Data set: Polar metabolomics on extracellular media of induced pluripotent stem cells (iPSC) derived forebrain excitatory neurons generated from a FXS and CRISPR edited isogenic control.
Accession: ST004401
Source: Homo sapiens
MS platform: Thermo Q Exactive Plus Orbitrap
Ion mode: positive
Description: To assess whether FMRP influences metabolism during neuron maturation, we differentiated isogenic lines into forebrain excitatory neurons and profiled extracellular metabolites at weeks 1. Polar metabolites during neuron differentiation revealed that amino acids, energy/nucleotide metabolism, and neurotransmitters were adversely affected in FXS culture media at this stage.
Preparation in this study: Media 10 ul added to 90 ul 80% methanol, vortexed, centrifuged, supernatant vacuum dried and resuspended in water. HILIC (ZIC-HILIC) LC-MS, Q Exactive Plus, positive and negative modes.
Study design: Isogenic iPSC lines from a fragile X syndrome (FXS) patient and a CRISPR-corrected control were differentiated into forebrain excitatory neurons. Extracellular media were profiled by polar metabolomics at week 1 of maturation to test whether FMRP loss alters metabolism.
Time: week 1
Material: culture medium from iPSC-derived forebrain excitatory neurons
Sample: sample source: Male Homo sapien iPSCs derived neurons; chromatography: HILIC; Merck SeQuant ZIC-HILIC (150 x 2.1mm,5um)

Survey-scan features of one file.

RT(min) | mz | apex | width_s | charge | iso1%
6.25 | 141.051 | 9.5e4 | 29 | - | -
6.25 | 149.082 | 8.1e4 | 36 | - | -
6.25 | 193.118 | 6.0e4 | 7 | - | -
6.25 | 138.103 | 5.9e4 | 23 | - | -
6.25 | 75.056 | 5.8e4 | 14 | - | -
6.25 | 167.154 | 5.5e4 | 20 | - | -
6.25 | 130.098 | 5.4e4 | 12 | - | -
6.25 | 137.984 | 5.1e4 | 16 | - | -
6.25 | 183.149 | 4.0e4 | 12 | - | -
6.25 | 134.118 | 3.8e4 | 10 | - | -
6.28 | 111.092 | 4.3e5 | 23 | - | -
6.28 | 115.123 | 4.3e5 | 27 | - | -
6.28 | 128.954 | 3.8e5 | 13 | - | -
6.28 | 113.071 | 3.5e5 | 35 | - | -
6.28 | 124.087 | 3.4e5 | 32 | - | -
6.28 | 123.055 | 2.9e5 | 35 | - | -
6.28 | 190.051 | 2.9e5 | 39 | - | -
6.28 | 186.113 | 2.7e5 | 29 | - | -
6.28 | 109.076 | 2.7e5 | 46 | - | -
6.28 | 86.061 | 2.7e5 | 47 | - | -
6.28 | 130.123 | 2.7e5 | 49 | - | -
6.28 | 152.056 | 2.2e5 | 7 | - | -
6.28 | 206.025 | 1.9e5 | 26 | - | -
6.28 | 102.128 | 1.7e5 | 42 | - | -
6.28 | 406.167 | 1.7e5 | 29 | - | -
6.28 | 85.077 | 1.6e5 | 39 | - | -
6.28 | 76.076 | 1.3e5 | 32 | - | -
6.28 | 163.098 | 1.3e5 | 36 | - | -
6.28 | 138.066 | 1.2e5 | 29 | - | -
6.28 | 101.071 | 1.1e5 | 33 | - | -
6.28 | 169.072 | 1.1e5 | 26 | - | -
6.28 | 154.097 | 1.1e5 | 30 | - | -
6.28 | 87.056 | 1.0e5 | 29 | - | -
6.28 | 185.071 | 9.8e4 | 25 | - | -
6.28 | 250.093 | 9.7e4 | 33 | - | -
6.28 | 110.060 | 9.0e4 | 33 | - | -
6.28 | 150.077 | 9.0e4 | 33 | - | -
6.28 | 405.199 | 8.7e4 | 17 | - | -
6.28 | 164.082 | 7.5e4 | 25 | - | -
6.28 | 213.066 | 7.4e4 | 16 | - | -
6.28 | 147.092 | 6.8e4 | 23 | - | -
6.28 | 157.061 | 6.7e4 | 10 | - | -
6.28 | 149.071 | 6.5e4 | 25 | - | -
6.28 | 428.275 | 6.5e4 | 22 | - | -
6.28 | 224.114 | 6.1e4 | 14 | - | -
6.28 | 268.104 | 5.6e4 | 19 | - | -
6.28 | 155.093 | 5.5e4 | 9 | - | -
6.28 | 185.128 | 5.2e4 | 22 | - | -
6.28 | 108.081 | 4.7e4 | 13 | - | -
6.28 | 177.139 | 4.3e4 | 17 | - | -
6.30 | 83.061 | 3.8e5 | 32 | - | -
6.30 | 168.138 | 3.0e5 | 39 | - | -
6.30 | 149.023 | 2.6e5 | 46 | - | -
6.30 | 164.067 | 2.0e5 | 47 | - | -
6.30 | 143.082 | 1.8e5 | 32 | - | -
6.30 | 139.087 | 1.5e5 | 32 | - | -
6.30 | 117.103 | 1.1e5 | 39 | - | -
6.30 | 161.096 | 9.1e4 | 29 | - | -
6.30 | 124.041 | 9.1e4 | 40 | - | -
6.30 | 330.061 | 7.9e4 | 20 | - | -
6.30 | 129.139 | 7.4e4 | 29 | - | -
6.30 | 170.065 | 6.2e4 | 30 | - | -
6.30 | 423.183 | 4.5e4 | 19 | - | -
6.30 | 353.207 | 4.2e4 | 7 | - | -
6.30 | 140.107 | 3.6e4 | 13 | - | -
6.33 | 100.112 | 3.8e5 | 43 | - | -
6.33 | 162.112 | 3.7e5 | 17 | - | -
6.33 | 588.190 | 2.9e5 | 17 | 1 | 28
6.33 | 236.149 | 2.8e5 | 13 | - | -
6.33 | 141.066 | 1.8e5 | 39 | - | -
6.33 | 216.066 | 1.2e5 | 26 | - | -
6.33 | 220.040 | 1.2e5 | 13 | - | -
6.33 | 221.075 | 1.0e5 | 7 | - | -
6.33 | 128.082 | 9.3e4 | 37 | - | -
6.33 | 136.076 | 8.5e4 | 29 | - | -
6.33 | 144.927 | 5.0e4 | 13 | - | -
6.33 | 100.051 | 5.0e4 | 17 | - | -
6.35 | 130.086 | 4.3e5 | 25 | - | -
6.35 | 294.599 | 4.3e5 | 13 | 2 | 24
6.35 | 176.092 | 4.1e5 | 16 | - | -
6.35 | 146.081 | 1.6e5 | 43 | - | -
6.35 | 187.108 | 1.5e5 | 20 | - | -
6.35 | 151.098 | 1.1e5 | 37 | - | -
6.35 | 120.102 | 8.4e4 | 29 | - | -
6.35 | 131.061 | 7.9e4 | 37 | - | -
6.35 | 170.129 | 7.4e4 | 24 | - | -
6.35 | 147.055 | 6.6e4 | 17 | - | -
6.35 | 201.066 | 5.1e4 | 23 | - | -
6.35 | 165.113 | 5.0e4 | 12 | - | -
6.35 | 154.134 | 4.7e4 | 17 | - | -
6.35 | 112.059 | 4.3e4 | 13 | - | -
6.35 | 152.107 | 3.5e4 | 12 | - | -
6.37 | 172.116 | 3.1e5 | 63 | - | -
6.37 | 131.086 | 3.0e5 | 46 | - | -
6.37 | 148.097 | 1.7e5 | 43 | - | -
6.37 | 212.084 | 1.3e5 | 7 | - | -
6.37 | 145.076 | 1.1e5 | 25 | - | -
6.37 | 137.065 | 1.1e5 | 37 | - | -
6.37 | 122.081 | 8.0e4 | 29 | - | -
6.37 | 124.076 | 5.7e4 | 19 | - | -
